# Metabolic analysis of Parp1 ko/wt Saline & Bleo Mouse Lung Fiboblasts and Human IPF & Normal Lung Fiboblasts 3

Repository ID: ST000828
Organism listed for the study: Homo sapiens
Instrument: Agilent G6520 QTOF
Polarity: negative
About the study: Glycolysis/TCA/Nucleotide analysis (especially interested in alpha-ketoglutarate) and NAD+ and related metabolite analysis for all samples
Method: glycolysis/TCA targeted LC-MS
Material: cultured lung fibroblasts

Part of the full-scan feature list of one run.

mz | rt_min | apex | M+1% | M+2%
102.056 | 14.52 | 4.2e3 | - | -
417.002 | 14.54 | 4.7e3 | - | -
673.478 | 14.60 | 3.6e3 | - | -
225.986 | 14.62 | 1.0e4 | - | -
647.461 | 14.64 | 4.0e3 | 36 | 12
227.984 | 14.67 | 3.6e3 | - | -
160.061 | 14.74 | 8.2e3 | 9 | -
175.037 | 14.74 | 4.1e3 | - | -
242.079 | 14.97 | 1.8e4 | 10 | -
168.041 | 15.04 | 2.8e4 | 7 | -
218.035 | 15.04 | 5.3e3 | 9 | 42
445.051 | 15.55 | 1.2e4 | 16 | 5
199.967 | 15.55 | 4.3e3 | - | -
78.959 | 15.57 | 1.2e4 | - | -
222.014 | 15.59 | 6.3e3 | - | -
320.090 | 15.59 | 4.6e3 | 18 | -
161.993 | 15.59 | 3.8e3 | - | -
140.011 | 15.60 | 9.7e4 | - | -
303.012 | 15.60 | 1.6e4 | 9 | 7
288.119 | 15.60 | 5.5e3 | - | -
444.030 | 15.60 | 5.3e3 | - | -
217.989 | 15.60 | 5.0e3 | - | -
281.030 | 15.62 | 1.0e4 | - | -
318.986 | 15.62 | 5.9e3 | 11 | 15
466.012 | 15.62 | 3.8e3 | - | -
197.970 | 15.64 | 1.0e4 | 6 | -
387.116 | 15.64 | 3.7e3 | 22 | -
420.066 | 15.75 | 3.7e3 | - | -
419.062 | 15.80 | 2.4e4 | - | -
418.066 | 15.80 | 5.8e3 | - | -
437.073 | 15.94 | 9.7e3 | 21 | 5
1030.010 | 16.02 | 5.5e3 | - | -
175.041 | 16.05 | 4.5e3 | 11 | -
386.015 | 16.24 | 6.9e3 | 20 | -
330.056 | 16.24 | 3.9e3 | - | -
328.057 | 16.25 | 6.1e4 | - | -
143.045 | 16.25 | 4.6e3 | - | -
635.140 | 16.27 | 2.4e4 | 29 | 14
128.034 | 16.27 | 4.5e3 | - | -
306.076 | 16.29 | 5.0e5 | 13 | 6
272.088 | 16.29 | 1.9e4 | 13 | -
673.095 | 16.29 | 8.2e3 | 30 | 26
695.077 | 16.29 | 4.8e3 | - | -
657.121 | 16.30 | 1.0e4 | 31 | -
651.113 | 16.32 | 1.1e4 | 27 | -
350.039 | 16.32 | 4.2e3 | 17 | 9
344.031 | 16.34 | 2.5e4 | 15 | 16
329.060 | 16.34 | 8.1e3 | - | -
366.015 | 16.34 | 3.8e3 | 24 | 17
401.989 | 16.42 | 5.6e3 | - | -
248.971 | 16.49 | 9.7e3 | - | -
174.040 | 16.80 | 1.2e4 | - | -
161.044 | 16.82 | 3.8e3 | - | -
147.029 | 16.89 | 1.1e4 | 8 | -
613.137 | 16.94 | 8.9e3 | 28 | 8
135.027 | 16.95 | 5.0e3 | - | -
133.013 | 17.00 | 1.5e5 | 4 | -
134.017 | 17.00 | 8.0e3 | - | -
629.132 | 17.00 | 4.3e3 | 26 | -
115.003 | 17.02 | 3.0e4 | 5 | -
71.014 | 17.02 | 6.3e3 | - | -
586.093 | 17.05 | 1.1e4 | 24 | -
332.043 | 17.10 | 6.1e3 | 22 | -
300.048 | 17.12 | 4.5e3 | 13 | -
229.011 | 17.14 | 5.3e4 | 7 | 4
138.979 | 17.14 | 5.1e3 | - | -
171.006 | 17.15 | 1.3e4 | 7 | -
96.969 | 17.19 | 1.1e4 | - | -
265.042 | 17.24 | 1.1e4 | - | -
489.040 | 17.25 | 6.2e3 | - | -
289.032 | 17.29 | 2.2e4 | - | -
260.025 | 17.29 | 1.0e4 | - | -
357.087 | 17.30 | 5.2e3 | - | -
332.954 | 17.30 | 4.6e3 | 9 | -
378.971 | 17.30 | 3.7e3 | - | -
557.006 | 17.32 | 4.0e3 | - | -
199.000 | 17.32 | 3.9e3 | - | -
261.037 | 17.32 | 3.9e3 | - | -
541.031 | 17.32 | 3.9e3 | - | -
259.022 | 17.34 | 1.2e5 | - | -
606.072 | 17.34 | 6.5e4 | 21 | 7
519.050 | 17.34 | 1.1e4 | 18 | -
356.991 | 17.34 | 1.0e4 | 14 | 9
563.063 | 17.34 | 3.9e3 | 20 | -
628.054 | 17.35 | 8.5e3 | - | -
302.532 | 17.35 | 7.5e3 | - | -
316.980 | 17.35 | 6.1e3 | - | -
146.045 | 17.35 | 5.1e3 | - | -
290.034 | 17.37 | 5.9e3 | - | -
644.029 | 17.40 | 9.1e3 | 27 | 15
322.043 | 17.44 | 2.4e4 | - | -
565.046 | 17.49 | 5.8e4 | 18 | 5
603.001 | 17.49 | 8.7e3 | 24 | 15
587.027 | 17.49 | 7.4e3 | 20 | 9
425.079 | 17.49 | 4.7e3 | 23 | -
368.036 | 17.54 | 4.1e3 | - | -
346.055 | 17.55 | 1.2e5 | 13 | 2
693.115 | 17.55 | 5.4e3 | 25 | 6
384.010 | 17.55 | 4.0e3 | - | -
404.014 | 17.57 | 4.1e3 | - | -
670.090 | 17.57 | 3.7e3 | 24 | -
275.088 | 17.59 | 9.1e3 | 14 | -
419.990 | 17.59 | 4.4e3 | - | -
165.019 | 17.59 | 3.9e3 | - | -
121.029 | 17.59 | 3.8e3 | - | -
323.028 | 17.60 | 5.3e4 | 11 | 3
444.029 | 17.64 | 8.1e3 | - | -
481.984 | 17.65 | 4.0e3 | 18 | 13
254.980 | 17.67 | 3.9e3 | - | -
421.002 | 17.69 | 4.0e3 | - | -
154.931 | 17.94 | 5.1e3 | - | -
216.927 | 17.97 | 1.2e4 | - | -
450.835 | 18.00 | 4.4e3 | - | -
178.972 | 18.00 | 3.7e3 | - | -
352.859 | 18.02 | 5.9e3 | - | -
176.936 | 18.04 | 1.0e4 | - | -
198.917 | 18.04 | 5.9e3 | - | -
314.902 | 18.04 | 5.2e3 | - | -
174.946 | 18.05 | 1.9e4 | - | -
330.878 | 18.05 | 8.6e3 | - | -
194.946 | 18.07 | 1.2e4 | - | -
78.959 | 18.09 | 3.7e3 | - | -
232.902 | 18.15 | 1.6e4 | - | -
214.891 | 18.17 | 3.9e3 | - | -
466.809 | 18.19 | 3.8e3 | - | -
368.833 | 18.22 | 4.6e3 | - | -
991.484 | 18.29 | 6.6e3 | - | -
991.685 | 18.29 | 6.2e3 | - | -
991.883 | 18.30 | 4.9e3 | - | -
991.283 | 18.32 | 5.3e3 | 46 | -
826.067 | 18.35 | 4.5e3 | 75 | -
785.028 | 18.39 | 4.6e3 | 32 | 32
747.073 | 18.39 | 4.2e3 | 29 | 27
769.055 | 18.40 | 3.8e3 | 34 | 29
611.142 | 18.42 | 1.0e5 | 26 | 14
633.124 | 18.42 | 1.2e4 | 32 | 17
134.894 | 18.42 | 1.0e4 | - | -
649.098 | 18.44 | 3.4e4 | 28 | 22
305.067 | 18.44 | 2.1e4 | 26 | -
136.892 | 18.44 | 3.6e3 | - | -
687.053 | 18.45 | 9.3e3 | 29 | 33
725.011 | 18.47 | 3.7e3 | 33 | 43
671.080 | 18.49 | 6.7e3 | 28 | -
709.036 | 18.49 | 4.1e3 | - | -
362.049 | 18.59 | 5.5e4 | 14 | 3
400.005 | 18.60 | 8.4e3 | 16 | 13
435.981 | 18.60 | 3.7e3 | 14 | 51
347.038 | 18.94 | 9.9e4 | 13 | -
420.970 | 18.94 | 3.9e3 | 16 | -
369.020 | 18.95 | 6.2e3 | 15 | -
695.084 | 18.97 | 3.8e3 | - | -
384.994 | 18.99 | 2.3e4 | 14 | -
458.926 | 18.99 | 4.1e3 | 18 | 69
191.019 | 19.29 | 8.4e4 | 7 | 2
197.039 | 19.29 | 1.1e4 | - | -
111.008 | 19.29 | 4.2e3 | - | -
228.978 | 19.32 | 5.5e3 | - | -
271.999 | 19.34 | 5.2e3 | 23 | 8
579.025 | 19.42 | 4.5e3 | 17 | -
173.005 | 19.45 | 4.3e3 | - | -
156.990 | 19.79 | 6.5e3 | - | -
426.020 | 20.04 | 1.5e4 | 15 | -
463.976 | 20.07 | 5.2e3 | 19 | 12
338.988 | 20.62 | 9.7e3 | 8 | 7
376.943 | 20.64 | 6.2e3 | - | -
980.016 | 23.92 | 9.3e5 | 21 | -
982.019 | 24.85 | 3.5e4 | - | -
210.927 | 24.88 | 3.8e3 | - | -
232.923 | 25.00 | 6.5e3 | - | -
880.020 | 25.78 | 1.2e4 | - | -
208.934 | 26.25 | 6.4e3 | - | -
154.946 | 26.80 | 1.1e4 | - | -
172.957 | 26.82 | 2.2e4 | - | -
311.168 | 27.30 | 3.7e3 | - | -
996.009 | 27.50 | 8.6e4 | 21 | -
727.992 | 27.50 | 5.5e3 | 15 | -
1040.037 | 27.75 | 3.7e4 | 27 | -
249.035 | 28.37 | 4.5e3 | - | -
249.034 | 31.50 | 4.3e3 | - | -
261.057 | 33.93 | 4.0e3 | 16 | -
